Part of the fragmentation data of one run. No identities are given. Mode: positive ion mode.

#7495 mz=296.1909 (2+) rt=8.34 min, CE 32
major [> 10 %] at m/z 427.2943,299.0607,296.1939,287.6821,287.1839,283.0294,278.6725,273.6809,265.1779,264.6736,255.6704,241.6724,84.0809,84.0443.

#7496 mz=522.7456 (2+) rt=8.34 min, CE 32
major [> 10 %] at m/z 761.3879,760.3841,662.3173,661.3158,532.2730,284.1236,256.1287,240.1357,239.1014,229.1185,212.1399,211.1078,201.1236,157.0609.

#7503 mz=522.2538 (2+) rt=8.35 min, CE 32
major [> 10 %] at m/z 761.3872,760.3838,662.3189,661.3159,532.2725,433.2043,284.1234,256.1290,240.1353,239.1025,229.1192,212.1396,201.1235,157.0609.

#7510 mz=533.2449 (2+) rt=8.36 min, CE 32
major [> 10 %] at m/z 533.2455,511.7496,511.2499,446.7275.
minor [≤ 10 %] at m/z 999.5155,490.2310,489.7299,447.2299,382.2090,240.1342,212.1392,113.0711,86.0963,84.0445.

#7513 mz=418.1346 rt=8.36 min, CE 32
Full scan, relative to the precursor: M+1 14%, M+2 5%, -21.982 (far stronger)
major [> 10 %] at m/z 418.1350,160.0346.
minor [≤ 10 %] at m/z 390.1386,321.0806,303.0738,293.0888,241.0963,86.0961.

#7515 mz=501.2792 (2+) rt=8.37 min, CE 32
major [> 10 %] at m/z 761.3895,760.3677,662.3226,661.3109,240.1325,212.1404,113.0713,86.0964,84.0450,72.0808.
minor [≤ 10 %] at m/z 762.3954,483.2750,185.1647,70.0652.

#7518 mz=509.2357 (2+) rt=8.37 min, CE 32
major [> 10 %] at m/z 732.3669,603.3267,502.5923,491.2939,490.2915,188.0724,159.0770,129.1028,110.0717,88.0396,86.0966,84.0808,84.0442,72.0811.

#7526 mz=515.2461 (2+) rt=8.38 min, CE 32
major [> 10 %] at m/z 747.3747,746.3682,647.2993,532.2731,399.2013,398.1950,284.1241,256.1282,240.1362,239.1511,239.1024,212.1401,187.1077,72.0809.

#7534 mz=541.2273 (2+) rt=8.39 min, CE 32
major [> 10 %] at m/z 610.9914,535.5953,519.7308,519.2326,490.6894,454.7158,381.1859,360.6764,360.1732,338.6527,181.0977,110.0711,86.0965,84.0447.

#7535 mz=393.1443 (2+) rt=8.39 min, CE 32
major [> 10 %] at m/z 430.1290,412.1185,329.0803,116.0707,70.0652.
minor [≤ 10 %] at m/z 413.1216,347.0909,303.1035,301.0864,285.0915,231.1135,172.0276,120.0802,117.0740.

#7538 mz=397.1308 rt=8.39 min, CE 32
major [> 10 %] at m/z 379.1198,300.1033,299.1002,282.0926,139.0556,138.0526.
minor [≤ 10 %] at m/z 361.1064,343.0987,317.0817,281.0868,254.0969.

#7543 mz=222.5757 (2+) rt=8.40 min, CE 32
major [> 10 %] at m/z 225.0429,215.5678,207.0318,84.0444.
minor [≤ 10 %] at m/z 329.0825,227.0214,214.1518,209.0114,206.5625,172.0277,137.0495,128.0361,119.0309,116.0703.

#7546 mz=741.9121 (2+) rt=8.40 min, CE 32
major [> 10 %] at m/z 741.9161,129.1024.
minor [≤ 10 %] at m/z 888.4709,694.4119,660.3661,595.3459,577.3368,260.1612,240.1345,216.0969,197.1288,186.1229,147.0767,130.0498.

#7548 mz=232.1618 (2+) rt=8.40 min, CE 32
major [> 10 %] at m/z 403.2961,232.1617,223.1566,214.6537,214.1516,200.1533,193.1285,187.0941,183.9124,174.1208,121.0844,120.0808,85.0284,84.0807.

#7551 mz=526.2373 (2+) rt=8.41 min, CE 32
major [> 10 %] at m/z 526.2427,504.7424,504.2423,439.7215.
minor [≤ 10 %] at m/z 532.2784,482.7161,476.2161,440.2242,403.2334,240.1336,212.1390,110.0708,86.0960,84.0440.

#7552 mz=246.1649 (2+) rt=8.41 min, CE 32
major [> 10 %] at m/z 246.1676,237.6614,237.1598,228.1544,223.1620,217.9537,215.1650,214.1571,213.9596,208.1385,199.9433,183.9124,114.1028,70.0653.

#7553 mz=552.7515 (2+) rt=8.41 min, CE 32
major [> 10 %] at m/z 833.4110,732.3619,704.3602,603.3231,534.3070,522.2459,507.2403,228.0967,205.0971,201.1233,188.0712,159.0927,86.0966,84.0445.

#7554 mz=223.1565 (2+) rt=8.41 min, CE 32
major [> 10 %] at m/z 225.0430,207.0314,84.0445.
minor [≤ 10 %] at m/z 329.0800,227.0220,226.0433,215.5679,214.1517,209.0114,206.5625,190.0392,172.0283,128.0368,119.0309.

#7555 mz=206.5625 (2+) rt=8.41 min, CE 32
major [> 10 %] at m/z 192.9703,191.9719,178.9569,177.9565,173.9608,163.9771,159.9458,146.9684,145.9665,144.9591,141.9350,127.9560,116.0529,83.9303.

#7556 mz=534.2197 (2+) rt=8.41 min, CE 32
major [> 10 %] at m/z 512.7256,512.2260,511.7523,447.7026,374.6740,374.1783,353.1658,331.6469,110.0723,86.0964.
minor [≤ 10 %] at m/z 503.7183,490.7014,438.7054,353.6674.

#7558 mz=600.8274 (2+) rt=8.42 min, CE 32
major [> 10 %] at m/z 785.3832,735.8480,679.3066,579.3323,578.8337,487.2485,437.7106,381.1708,229.1180,201.1234,185.1646,129.1023,110.0715,86.0965.

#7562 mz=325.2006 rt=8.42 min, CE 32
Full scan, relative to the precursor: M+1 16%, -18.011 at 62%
major [> 10 %] at m/z 296.9556,289.1801,271.1692,253.1620,243.1725,225.1623,202.8731,199.1471,161.0965,145.1010,119.0847,110.0722,93.0696,81.0700.

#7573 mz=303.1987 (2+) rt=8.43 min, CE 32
major [> 10 %] at m/z 303.1988,280.6998,280.1962,257.6915,257.1935,110.0712.
minor [≤ 10 %] at m/z 596.0332,336.2585,248.1879,218.8780,104.8110,88.4979,69.0696.

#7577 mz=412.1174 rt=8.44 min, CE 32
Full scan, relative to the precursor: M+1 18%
major [> 10 %] at m/z 412.1188,393.2357,347.0943,329.0826,302.7755,301.0893,184.0289,172.0295.

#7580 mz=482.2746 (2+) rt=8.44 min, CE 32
major [> 10 %] at m/z 567.0054,482.2762,437.7117,381.6716,381.1697,267.1137,201.1235,156.0770,110.0714,86.0965,84.0445,72.0808.
minor [≤ 10 %] at m/z 423.7149,196.0955.

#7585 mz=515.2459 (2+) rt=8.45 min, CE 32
major [> 10 %] at m/z 497.2735,399.1999,398.1968,353.1967,272.1259,234.1478,233.1413,110.0715,108.0808,99.0804,81.0699.
minor [≤ 10 %] at m/z 352.1888,164.0718,121.0647.

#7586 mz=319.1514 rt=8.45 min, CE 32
major [> 10 %] at m/z 304.9506,302.7989,230.8705,227.7695,220.8844,218.8687,216.0727,202.8743,155.0634,88.9745.

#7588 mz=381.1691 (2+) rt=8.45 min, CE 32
major [> 10 %] at m/z 381.1702,323.6566,309.6593,267.1143,238.6038,210.0929,196.0955,195.0881,110.0714,86.0965.
minor [≤ 10 %] at m/z 282.1207,267.6161,224.6070,196.5967.

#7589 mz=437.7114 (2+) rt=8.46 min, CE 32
major [> 10 %] at m/z 381.6709,381.1697,309.6586,267.1143,238.6036,210.0929,196.0957,195.0874,110.0714,86.0965.
minor [≤ 10 %] at m/z 761.3349,437.7125,423.7129,323.6559.

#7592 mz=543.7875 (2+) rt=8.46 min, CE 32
major [> 10 %] at m/z 973.4876,874.4219,761.3337,487.7481,487.2463,438.2135,437.7119,423.7147,381.6709,381.1699,267.1150,195.0876,110.0714,86.0965.

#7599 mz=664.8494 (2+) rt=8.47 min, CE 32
major [> 10 %] at m/z 973.4924,761.3303,664.8525,544.2903,543.7877,487.7479,487.2470,438.2143,437.7112,423.7141,381.6702,381.1697,116.0708,110.0714.

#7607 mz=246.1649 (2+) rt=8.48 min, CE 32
major [> 10 %] at m/z 237.1603,231.9690,217.9545,213.9587,203.9377,201.9216,199.9431,185.9280,183.9124.
minor [≤ 10 %] at m/z 228.1558,165.9005,161.5957,85.0287,81.0724.

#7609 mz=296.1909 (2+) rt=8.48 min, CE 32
major [> 10 %] at m/z 462.3343,418.3143,417.3114,334.2381,299.0629,130.0501,84.0445.
minor [≤ 10 %] at m/z 574.3477,399.3031,255.6694,233.1606,200.1542,147.0760,84.0805.

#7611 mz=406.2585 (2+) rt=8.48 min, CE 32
major [> 10 %] at m/z 479.3141,462.3079,461.3011,388.2478,379.2452,363.2286,318.2070,315.1935,297.1849,234.1497,213.1265,99.0804,84.0810,81.0699.

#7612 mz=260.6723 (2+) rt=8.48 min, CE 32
major [> 10 %] at m/z 417.3132,260.6733,252.1713,251.6649,231.9701,228.6649,213.9598,203.9404,200.1549,194.6153,185.9288,168.9269,84.0811,76.0396.

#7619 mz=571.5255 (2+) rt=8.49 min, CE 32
major [> 10 %] at m/z 623.3344,622.8407,573.2938,534.7600,156.0770,133.0607,129.1021,129.0677,112.1124,110.0715,102.0555,86.0964,84.0808,84.0446.

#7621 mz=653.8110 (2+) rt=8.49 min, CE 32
major [> 10 %] at m/z 653.8102,437.7116,381.1698,269.1605,116.0706,110.0714.
minor [≤ 10 %] at m/z 1038.4688,645.3004,597.2685,588.2612,487.2460,251.1500,221.1031,156.0771.

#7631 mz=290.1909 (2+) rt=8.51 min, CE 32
major [> 10 %] at m/z 451.2814,432.2845,387.2655,336.2529,290.1917,281.6885,281.1837,258.1817,218.8685,84.0807.
minor [≤ 10 %] at m/z 433.2802,388.2505,318.2442,280.6773.

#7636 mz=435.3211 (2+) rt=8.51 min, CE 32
major [> 10 %] at m/z 535.4266,519.4305,426.3134,390.2665,299.1996,290.1760,268.2155,215.1441,129.1377,112.1122,99.0806,98.0968,84.0810,81.0697.

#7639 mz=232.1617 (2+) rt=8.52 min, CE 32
major [> 10 %] at m/z 223.1577,217.9552,214.6535,214.1522,201.0443,199.9434,193.1292,183.9125,174.1242,173.0493,143.0702,85.0287,84.0809,55.0545.

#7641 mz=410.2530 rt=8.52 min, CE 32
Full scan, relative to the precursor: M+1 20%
major [> 10 %] at m/z 410.2505,392.2423.
minor [≤ 10 %] at m/z 375.2001,374.2314,364.2473,346.2345,282.1712,281.1924,280.1537,263.1863,234.1506,128.0344,111.0808,93.0702.

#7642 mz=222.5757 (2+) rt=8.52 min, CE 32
major [> 10 %] at m/z 225.0429.
minor [≤ 10 %] at m/z 227.0222,209.0115,207.0322,84.0444.

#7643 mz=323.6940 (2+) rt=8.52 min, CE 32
major [> 10 %] at m/z 308.9368,306.1754,305.1717,300.6942,258.8664,220.8879,219.8710,218.8692,208.8826,206.8697,202.8743,190.8743,110.0723,72.0810.

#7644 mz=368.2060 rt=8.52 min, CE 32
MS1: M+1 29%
major [> 10 %] at m/z 368.2065,350.1969,268.1164.
minor [≤ 10 %] at m/z 363.2496,332.1884,322.1978,304.1881,222.1142,218.0826,204.1024,190.0864,162.0920,148.0742,124.8817.

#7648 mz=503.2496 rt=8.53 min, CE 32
major [> 10 %] at m/z 153.0603,152.0568.
minor [≤ 10 %] at m/z 485.2456,459.2858,316.1975,315.1947,298.1897,129.1018,110.0714,86.0958,72.0809.

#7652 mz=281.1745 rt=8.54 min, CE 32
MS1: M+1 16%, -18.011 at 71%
major [> 10 %] at m/z 263.1641,245.1547,235.1690,217.1593,165.1266,151.1116,147.1166,113.0595,111.0440,97.0649,95.0492,81.0699,69.0699,67.0542.

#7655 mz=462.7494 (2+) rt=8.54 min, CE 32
major [> 10 %] at m/z 694.3998,526.2478,450.9050,440.2242,418.2952,334.2371,299.2023,231.0945,203.1028,110.0718,86.0963,84.0810,84.0446,74.0598.

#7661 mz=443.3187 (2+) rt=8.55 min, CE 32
major [> 10 %] at m/z 729.4231,528.3463,434.8123,434.3156,425.3058,214.1302,197.1015,129.1025,116.0709,112.1122,110.0710,86.0967,84.0808,70.0653.

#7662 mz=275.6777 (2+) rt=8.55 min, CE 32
major [> 10 %] at m/z 417.3065,327.1075,275.6786,266.6725,260.8980,253.1846,252.6809,243.6665,242.9323,234.1518,107.0492,106.0499,84.0806,81.0695.

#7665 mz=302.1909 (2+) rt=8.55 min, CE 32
major [> 10 %] at m/z 474.1156,280.1982,279.6886,279.1876,256.6866,256.1868,251.6557,185.1221,146.9477,139.1119,110.0721,84.0803,84.0445,69.0709.

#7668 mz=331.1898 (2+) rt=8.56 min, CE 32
major [> 10 %] at m/z 331.1907,313.2754,313.1830,232.4606,231.1048,113.9358,69.0708,57.3309.

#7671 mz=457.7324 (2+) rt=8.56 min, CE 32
major [> 10 %] at m/z 632.3442,631.3412,532.2729,405.7032,403.2305,287.1350,284.1247,256.1289,251.1395,239.1031,212.1398,201.1237,152.0707,72.0809.

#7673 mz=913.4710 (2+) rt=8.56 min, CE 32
major [> 10 %] at m/z 913.4630,904.9540,870.4677,765.3889,667.3220,666.3208,503.2552,389.2115,261.1609,244.0921,233.1649,226.1217,136.0760,129.1024.

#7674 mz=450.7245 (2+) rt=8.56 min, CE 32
major [> 10 %] at m/z 617.3250,518.2538,432.2753,403.2286,398.6980,334.2013,288.1951,274.1875,256.1304,207.1267,170.0818,162.1279,81.0704,72.0809.

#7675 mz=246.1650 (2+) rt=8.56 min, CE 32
major [> 10 %] at m/z 237.1599,231.9692,228.1546,217.9543,213.9594,203.9395,201.9231,199.9434,185.9270,183.9124.
minor [≤ 10 %] at m/z 237.6610,215.1653,165.9019,70.0651.

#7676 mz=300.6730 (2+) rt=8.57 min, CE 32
major [> 10 %] at m/z 454.2717,436.2576,426.2757,408.2688,300.6768,292.1669,291.6691,283.1540,147.0775,130.0500,110.0712,102.0551,101.0716,84.0443.

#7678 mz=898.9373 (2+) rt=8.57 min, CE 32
major [> 10 %] at m/z 1356.5973,1243.5334,1130.4329,898.9344,441.2707,342.2025,229.1185,201.1234,156.0767.
minor [≤ 10 %] at m/z 1244.5084,554.3660,312.1791,213.1603,185.1650.

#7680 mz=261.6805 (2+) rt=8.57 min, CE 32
major [> 10 %] at m/z 374.2436,261.6772,252.6697,252.1664,238.6765,234.0800,229.6721,220.6627,201.1620,201.0451,135.0130,84.9597,84.0805,70.0651.

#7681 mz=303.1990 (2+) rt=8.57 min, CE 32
major [> 10 %] at m/z 303.1994,280.6975,280.1964,257.6949,257.1936,248.1889,110.0713.
minor [≤ 10 %] at m/z 404.3174,294.1950,248.6894,239.1844,236.1683,220.1569,214.1563.

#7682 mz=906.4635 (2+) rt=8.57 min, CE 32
major [> 10 %] at m/z 897.9870,878.4653,765.4031,667.3151,666.3273,649.3000,503.2522,389.2089,261.1661,245.0778,233.1657,226.1209,136.0766,129.1020.

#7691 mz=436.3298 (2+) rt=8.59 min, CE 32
major [> 10 %] at m/z 521.4401,427.3240,426.8029,418.8002,320.1813,261.2191,131.0827,129.1366,112.1120,110.0691,98.0951,84.0810,81.0685,72.0810.

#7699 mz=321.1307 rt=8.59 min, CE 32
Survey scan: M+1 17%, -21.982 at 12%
major [> 10 %] at m/z 321.1276.
minor [≤ 10 %] at m/z 206.8848,124.0652,108.0079,95.0844,64.9393.

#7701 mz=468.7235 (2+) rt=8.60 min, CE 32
major [> 10 %] at m/z 536.2487,468.7285,457.5604,450.2836,447.2330,446.7294,382.2043,352.2121,317.2120,283.0712,228.1595,227.0759,110.0712,72.0809.

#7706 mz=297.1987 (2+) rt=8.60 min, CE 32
major [> 10 %] at m/z 419.3266,417.3108,336.2529,299.0616,283.0306,281.0510,279.1737,130.0501,84.0445.
minor [≤ 10 %] at m/z 464.3497,420.3307,237.1657,148.0607,84.0809.

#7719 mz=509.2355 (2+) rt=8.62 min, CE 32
major [> 10 %] at m/z 603.3246,491.3228,474.2956,317.2082,299.2010,281.1907,257.1506,201.1259,188.0703,175.1188,158.0927,116.0710,115.0866,112.0869.

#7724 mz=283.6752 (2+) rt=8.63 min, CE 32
major [> 10 %] at m/z 438.3083,437.3016,392.2860,391.2907,301.0609,283.6781,275.1633,252.6615,252.1592,130.0497,85.0284,84.0444.
minor [≤ 10 %] at m/z 260.6714,110.0723.

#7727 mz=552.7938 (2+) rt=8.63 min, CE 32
major [> 10 %] at m/z 874.4208,761.3298,552.7885,534.3239,487.7426,487.2471,438.2113,437.7121,423.7142,381.6699,381.1696,231.1698,110.0715,86.0965.

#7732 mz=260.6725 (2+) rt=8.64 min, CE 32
major [> 10 %] at m/z 260.6720,251.6639,231.9709,227.9368,213.9598,213.9209,203.9378,201.0445,186.9331,185.9275,183.9128,168.9237,119.0852,84.0805.

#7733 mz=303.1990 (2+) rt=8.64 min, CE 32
major [> 10 %] at m/z 288.9295,280.1961,270.9190,257.1954,242.9244,110.0718,55.0897.

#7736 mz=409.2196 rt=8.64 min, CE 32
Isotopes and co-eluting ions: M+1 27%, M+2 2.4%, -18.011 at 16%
major [> 10 %] at m/z 409.2155.
minor [≤ 10 %] at m/z 391.2098,251.0878,181.0585.

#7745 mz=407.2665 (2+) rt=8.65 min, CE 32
major [> 10 %] at m/z 481.3278,463.3162,390.2977,380.2492,365.2437,336.2489,315.1954,297.1855,290.2122,236.1646,99.0803,84.0811,81.0698,72.0810.

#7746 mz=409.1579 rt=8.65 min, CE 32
major [> 10 %] at m/z 391.2093,251.0892,181.0585.

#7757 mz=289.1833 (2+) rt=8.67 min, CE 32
major [> 10 %] at m/z 463.3171,417.3109,280.6694,259.6656,250.6597,248.6625,240.1490,236.6619,228.1584,227.6568,219.1446,218.6516,200.1537,87.0553.

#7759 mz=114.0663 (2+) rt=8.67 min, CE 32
major [> 10 %] at m/z 114.0665,82.0287,68.0498.
minor [≤ 10 %] at m/z 97.0646,96.0810,96.0443,87.0441,86.0714,86.0601,79.0544,72.0809,72.0445,69.0703,55.0184.

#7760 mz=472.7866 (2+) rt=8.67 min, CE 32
major [> 10 %] at m/z 730.4359,242.1863,215.1392,187.1442,129.1024,86.0965.
minor [≤ 10 %] at m/z 583.3837,488.3090,375.2242,243.1347,188.1475,142.1228,101.0710,84.0809.

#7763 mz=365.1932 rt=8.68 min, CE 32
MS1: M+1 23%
major [> 10 %] at m/z 365.1935,347.1837.
minor [≤ 10 %] at m/z 336.9295,329.1653,218.8669,84.0801.

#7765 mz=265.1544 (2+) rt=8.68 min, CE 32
major [> 10 %] at m/z 317.2145,300.2017,299.2004,265.1568,232.9957,220.9973,213.0980,202.9858,195.0874,178.0620,167.0924,156.0771,122.0719,110.0714.

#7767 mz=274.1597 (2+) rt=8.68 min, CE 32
major [> 10 %] at m/z 392.2422,299.2024,265.6707,217.6222,213.0985,208.6189,195.0874,175.1191,161.5975,156.0760,154.5891,112.0867,110.0714,70.0653.

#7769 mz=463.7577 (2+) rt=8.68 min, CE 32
major [> 10 %] at m/z 446.2678,419.3033,418.2954,334.2375,203.1028,156.0763,110.0718,84.0805.
minor [≤ 10 %] at m/z 696.4148,400.2686,316.2289,237.1609,86.0966,84.0443.

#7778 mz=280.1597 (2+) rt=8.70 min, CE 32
major [> 10 %] at m/z 436.2595,408.2639,271.6574,271.1545,263.6120,262.1486,214.0993,133.0651,106.0500,60.0446.
minor [≤ 10 %] at m/z 299.0623,227.6541,110.0714,88.0393.

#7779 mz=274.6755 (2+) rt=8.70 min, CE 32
major [> 10 %] at m/z 274.6757,265.6704.
minor [≤ 10 %] at m/z 266.1713,260.8945,232.1396,217.6227,208.6185,175.1180,161.5975,160.5901,154.5889,112.0870,71.0854,70.0654.

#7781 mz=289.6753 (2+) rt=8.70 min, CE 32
major [> 10 %] at m/z 463.3160,418.3026,417.3109,250.6587,236.6618,231.1441,228.1584,227.6568,219.1483,218.6517,210.1384,200.1537,99.0077,87.0553.

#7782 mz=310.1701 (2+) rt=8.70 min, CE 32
major [> 10 %] at m/z 317.2126,300.2035,299.2000,267.1090,251.1257,249.0984,221.1030,176.0803,157.0504,156.0770,121.1014,110.0714,85.0285,84.0442.

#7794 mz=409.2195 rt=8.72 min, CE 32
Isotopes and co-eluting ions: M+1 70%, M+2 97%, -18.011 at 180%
major [> 10 %] at m/z 391.2158,382.7224,355.0839,110.0714,75.9073.

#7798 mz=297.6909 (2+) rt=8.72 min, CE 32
major [> 10 %] at m/z 420.3318,419.3269,402.3058,401.3204,336.2533,300.0625,283.0302,281.0519,265.0194,242.6805,148.0607,130.0501,102.0555,84.0446.

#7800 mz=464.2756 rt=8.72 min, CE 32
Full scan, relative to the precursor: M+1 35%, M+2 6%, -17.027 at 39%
major [> 10 %] at m/z 464.2790,446.2646,419.2973,400.2590,156.0769,136.0869,110.0713.
minor [≤ 10 %] at m/z 418.2822,249.1837,182.0921,131.0855,121.1007,93.0702,81.0700.

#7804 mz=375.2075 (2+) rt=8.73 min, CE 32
major [> 10 %] at m/z 375.2091.
minor [≤ 10 %] at m/z 593.3007,366.7015,366.2089,365.7133,304.1732,262.1295,175.1199,116.0711,112.0871,110.0719,84.0808,84.0446,70.0653.

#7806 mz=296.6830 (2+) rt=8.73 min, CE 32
major [> 10 %] at m/z 299.0616,283.0301,281.0503,84.0444.
minor [≤ 10 %] at m/z 296.6799,287.6791,281.9117,279.1721,265.0233,255.6712,195.8756,130.0507,84.0807,73.0467.

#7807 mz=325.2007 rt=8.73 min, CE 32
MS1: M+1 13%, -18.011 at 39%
major [> 10 %] at m/z 308.9709,296.9524,289.1823,271.1704,220.8847,218.8675,217.1224,202.8734,129.0703,121.1018,110.0712,95.0853,84.0815,81.0700.

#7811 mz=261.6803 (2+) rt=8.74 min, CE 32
major [> 10 %] at m/z 464.3274,393.2763,375.2627,347.2712,261.6800,253.1765,252.6729,229.6719,221.1590,207.1614,135.0129,84.9600,84.0809,67.0544.

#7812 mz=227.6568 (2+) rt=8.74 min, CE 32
major [> 10 %] at m/z 231.9687,230.9553,213.9594,212.9450,203.9381,186.9355,185.9280,183.9119,168.9250,167.9175,159.0143,127.1231,84.9596,84.0806.

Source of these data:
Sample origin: Homo sapiens
Mass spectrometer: Thermo Q Exactive HF-X Orbitrap
Birth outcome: Live birth
Clinical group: normal semen quality
Material: seminal plasma
Sample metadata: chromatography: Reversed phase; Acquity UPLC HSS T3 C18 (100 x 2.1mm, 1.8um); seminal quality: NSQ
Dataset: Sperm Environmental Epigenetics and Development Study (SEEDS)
